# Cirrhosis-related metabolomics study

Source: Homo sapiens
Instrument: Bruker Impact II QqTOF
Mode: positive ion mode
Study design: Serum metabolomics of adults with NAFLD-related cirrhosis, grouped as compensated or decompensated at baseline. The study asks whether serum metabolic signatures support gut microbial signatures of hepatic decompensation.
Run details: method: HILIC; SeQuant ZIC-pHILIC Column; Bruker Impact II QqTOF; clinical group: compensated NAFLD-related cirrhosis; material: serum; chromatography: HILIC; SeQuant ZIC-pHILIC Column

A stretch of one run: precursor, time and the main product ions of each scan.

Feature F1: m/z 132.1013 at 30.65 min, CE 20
M/Z | Rel. Int.
:-: | :-:
86.097 | 100.0

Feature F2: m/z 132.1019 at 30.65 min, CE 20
M/Z | Rel. Int.
:-: | :-:
86.096 | 100.0

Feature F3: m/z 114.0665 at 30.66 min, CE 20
M/Z | Rel. Int.
:-: | :-:
70.065 | 100.0
114.067 | 49.1

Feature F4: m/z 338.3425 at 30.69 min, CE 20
M/Z | Rel. Int.
:-: | :-:
90.056 | 91.4
338.343 | 100.0

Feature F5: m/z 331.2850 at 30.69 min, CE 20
M/Z | Rel. Int.
:-: | :-:
91.055 | 100.0

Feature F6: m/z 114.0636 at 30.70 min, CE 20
M/Z | Rel. Int.
:-: | :-:
70.065 | 100.0
114.066 | 58.7

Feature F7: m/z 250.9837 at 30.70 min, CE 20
M/Z | Rel. Int.
:-: | :-:
196.967 | 45.0
223.978 | 100.0
241.988 | 75.8

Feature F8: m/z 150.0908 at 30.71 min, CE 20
M/Z | Rel. Int.
:-: | :-:
150.091 | 100.0

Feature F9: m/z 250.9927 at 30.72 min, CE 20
M/Z | Rel. Int.
:-: | :-:
196.966 | 74.8
223.977 | 97.7
241.987 | 100.0
250.990 | 72.4

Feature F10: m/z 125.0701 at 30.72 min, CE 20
M/Z | Rel. Int.
:-: | :-:
80.049 | 100.0

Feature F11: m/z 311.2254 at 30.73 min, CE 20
M/Z | Rel. Int.
:-: | :-:
91.055 | 100.0

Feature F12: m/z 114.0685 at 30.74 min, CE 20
M/Z | Rel. Int.
:-: | :-:
70.066 | 77.4
114.066 | 100.0

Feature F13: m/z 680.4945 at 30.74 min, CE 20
M/Z | Rel. Int.
:-: | :-:
607.389 | 23.0
663.457 | 100.0
664.457 | 47.3
665.463 | 13.2

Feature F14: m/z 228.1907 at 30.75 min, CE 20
M/Z | Rel. Int.
:-: | :-:
67.055 | 58.3
95.085 | 100.0

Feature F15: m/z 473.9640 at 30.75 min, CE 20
M/Z | Rel. Int.
:-: | :-:
464.960 | 61.9
473.961 | 100.0

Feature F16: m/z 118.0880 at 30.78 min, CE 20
M/Z | Rel. Int.
:-: | :-:
72.081 | 100.0

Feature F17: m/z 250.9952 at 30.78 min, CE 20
M/Z | Rel. Int.
:-: | :-:
196.967 | 58.1
223.976 | 100.0
241.989 | 82.1

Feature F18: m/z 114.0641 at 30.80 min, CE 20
M/Z | Rel. Int.
:-: | :-:
70.065 | 100.0
114.067 | 76.9

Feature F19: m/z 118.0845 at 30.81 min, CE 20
M/Z | Rel. Int.
:-: | :-:
72.081 | 100.0

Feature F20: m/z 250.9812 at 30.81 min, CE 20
M/Z | Rel. Int.
:-: | :-:
196.967 | 46.1
223.976 | 100.0
241.988 | 67.9

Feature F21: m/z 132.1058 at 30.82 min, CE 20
M/Z | Rel. Int.
:-: | :-:
86.097 | 100.0

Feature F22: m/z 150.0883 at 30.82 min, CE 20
M/Z | Rel. Int.
:-: | :-:
150.092 | 100.0

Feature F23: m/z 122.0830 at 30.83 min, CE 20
M/Z | Rel. Int.
:-: | :-:
122.097 | 100.0

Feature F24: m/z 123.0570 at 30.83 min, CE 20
M/Z | Rel. Int.
:-: | :-:
122.096 | 100.0

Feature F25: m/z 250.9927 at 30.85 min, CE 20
M/Z | Rel. Int.
:-: | :-:
196.966 | 62.0
223.977 | 100.0
241.987 | 95.6
250.989 | 63.4

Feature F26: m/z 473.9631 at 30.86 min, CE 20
M/Z | Rel. Int.
:-: | :-:
464.956 | 79.5
473.961 | 100.0

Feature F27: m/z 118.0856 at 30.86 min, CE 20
M/Z | Rel. Int.
:-: | :-:
72.081 | 100.0

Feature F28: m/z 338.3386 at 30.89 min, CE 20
M/Z | Rel. Int.
:-: | :-:
90.054 | 100.0
338.341 | 68.0

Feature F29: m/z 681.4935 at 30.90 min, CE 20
M/Z | Rel. Int.
:-: | :-:
607.396 | 30.8
663.453 | 100.0
664.455 | 44.8
665.464 | 12.8

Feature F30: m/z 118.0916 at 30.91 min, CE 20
M/Z | Rel. Int.
:-: | :-:
72.081 | 100.0
